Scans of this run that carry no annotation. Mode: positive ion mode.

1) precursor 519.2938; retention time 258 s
> 60 %: 516.370	517.364
25–60 %: 197.135
5–25 %: 185.127	213.163	223.151	250.157	318.217	466.306	483.269	502.277	503.281	517.300	519.292

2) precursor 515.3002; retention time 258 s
> 60 %: 189.130	253.157	513.299	515.300
25–60 %: 189.161	229.119	415.250	430.285	484.333	486.354	497.249	497.287	499.312	513.240

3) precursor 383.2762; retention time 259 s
> 60 %: 383.278
5–25 %: 199.110	207.096	211.091	229.127	236.066	253.147	271.126	285.176	287.090	319.156	321.117	337.178	340.100

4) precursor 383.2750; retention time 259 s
> 60 %: 383.276
25–60 %: 219.100	277.132
5–25 %: 185.083	191.078	208.106	213.165	241.023	265.095	268.093	323.248	365.181	365.319	381.258

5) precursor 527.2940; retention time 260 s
> 60 %: 467.276	525.292
25–60 %: 227.108	249.155	297.177	301.122	328.051	337.265	385.200	437.261	440.294	481.256	496.246	525.215

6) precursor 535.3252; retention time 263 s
> 60 %: 287.055
5–25 %: 185.134	187.146	205.155	217.161	233.118	237.126	239.179	261.112	279.125	288.057	341.173	435.285	481.295

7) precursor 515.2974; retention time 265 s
> 60 %: 187.148	515.295
25–60 %: 203.143	205.124	231.107	233.153	267.159	435.296	437.298	453.297	455.297	465.294	483.309	513.320

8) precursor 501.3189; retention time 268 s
> 60 %: 457.307	501.314
25–60 %: 201.163	207.136	217.120	229.163	233.152	251.107	253.163	261.166	467.283	467.305	483.309	499.272

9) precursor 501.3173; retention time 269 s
> 60 %: 187.152	217.121	501.311
25–60 %: 191.155	199.111	203.110	203.145	233.115	233.157	249.147	465.300	467.306	483.306	485.297

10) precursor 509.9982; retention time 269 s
> 60 %: 321.975	329.148	381.247	425.272	451.245	451.296	471.301	491.237	507.331
25–60 %: 171.114	287.071	328.210	475.301	481.282

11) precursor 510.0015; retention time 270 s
> 60 %: 371.272	381.199	437.225	507.293
25–60 %: 289.159	295.112	377.277	383.248	384.217	395.480	427.280	435.286	445.278	453.325

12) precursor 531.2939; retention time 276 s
> 60 %: 483.275	529.322
25–60 %: 187.109	197.139	200.162	201.127	217.124	235.126	289.156	447.250	469.288	501.281	529.279	531.294

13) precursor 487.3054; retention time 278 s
> 60 %: 185.132	231.138	243.136	283.172	487.299
25–60 %: 187.146	221.939	229.155	239.180	311.200	407.282	433.271	469.289	471.302

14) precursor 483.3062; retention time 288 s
> 60 %: 201.163
25–60 %: 187.149	199.111	205.159	432.289	463.290	467.307
5–25 %: 209.133	212.156	215.175	247.167	283.167	373.218	481.245

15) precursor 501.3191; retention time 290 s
> 60 %: 499.280	501.314
25–60 %: 191.149	201.163	205.154	227.178	243.137	253.196	284.172	321.224	391.266	419.297	465.303	483.306

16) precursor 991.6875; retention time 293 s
> 60 %: 405.315	451.318
25–60 %: 407.329	433.311	441.338	452.323	469.330	503.336
5–25 %: 187.157	201.166	203.183	406.315	423.321	487.340

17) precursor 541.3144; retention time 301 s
> 60 %: 541.320
25–60 %: 539.297
5–25 %: 246.056	251.129	323.650	405.198	419.111	423.245	441.251	447.239	479.307	480.311	497.334	525.319

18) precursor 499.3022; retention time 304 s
> 60 %: 499.299
25–60 %: 185.132	187.110	191.147	199.150	201.124	217.157	219.118	233.155	235.131	427.279	483.306	497.257	497.323

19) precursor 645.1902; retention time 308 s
> 60 %: 645.186
5–25 %: 249.151	319.111	363.223	404.132	445.244	485.324	487.333	512.146	540.170	607.369	613.185	621.594	643.333

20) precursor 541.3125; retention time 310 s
> 60 %: 541.308
5–25 %: 229.196	257.143	355.219	452.311	459.296	465.264	505.285	522.299	523.302	525.338	527.337	530.287	539.320

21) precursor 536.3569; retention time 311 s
> 60 %: 184.074
25–60 %: 187.151	381.279	391.297	409.310	410.322	437.309	455.316	533.329	534.383
5–25 %: 253.199	291.170	419.292	424.290

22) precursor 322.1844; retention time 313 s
> 60 %: 223.141	232.145
25–60 %: 189.165	240.144	241.155	254.143	263.137
5–25 %: 178.122	207.104	213.105	235.157	245.135	248.145	253.109

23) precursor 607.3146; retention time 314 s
> 60 %: 607.313
25–60 %: 543.311	544.304	561.305	589.302
5–25 %: 364.191	385.203	425.326	526.278	527.279	527.324	545.307	562.305	571.274

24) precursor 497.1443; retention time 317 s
> 60 %: 177.163	205.119	211.142	217.196	233.147	249.151	325.057	352.172	389.282	417.286	429.349	439.286	453.294	495.287

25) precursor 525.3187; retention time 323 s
> 60 %: 525.318
5–25 %: 200.131	202.136	220.142	291.156	343.167	357.283	387.191	390.056	395.187	467.299	489.324	505.295	523.300

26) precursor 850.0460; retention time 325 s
> 60 %: 808.004
5–25 %: 221.120	263.062	287.050	330.131	335.222	389.170	471.310	495.276	509.184	607.233	721.219	809.006	810.005

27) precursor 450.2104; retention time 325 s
> 60 %: 188.142	390.189
25–60 %: 330.171	450.209
5–25 %: 188.182	226.126	269.167	270.150	305.114	347.221	391.192	393.326	397.309	410.318

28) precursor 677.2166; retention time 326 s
> 60 %: 677.213
5–25 %: 283.166	289.168	298.100	531.150	553.230	645.201	675.341	675.415
≤ 5 %: 187.070	249.179	251.086	269.197	482.097

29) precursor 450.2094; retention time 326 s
> 60 %: 390.191
25–60 %: 188.148	253.189	270.156	330.171
5–25 %: 171.114	202.137	203.147	249.147	251.177	261.188	277.146	400.285	423.254

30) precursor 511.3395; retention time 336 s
> 60 %: 511.336
25–60 %: 467.348
5–25 %: 189.090	261.148	273.224	283.138	409.349	481.292	495.263	509.289	509.323
≤ 5 %: 187.158	197.085	206.169

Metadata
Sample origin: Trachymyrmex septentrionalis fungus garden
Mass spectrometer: maXis
Material: fungus garden
Method: C18 reversed phase, ESI, maXis Q-TOF
Extract: dichloromethane/methanol
Project: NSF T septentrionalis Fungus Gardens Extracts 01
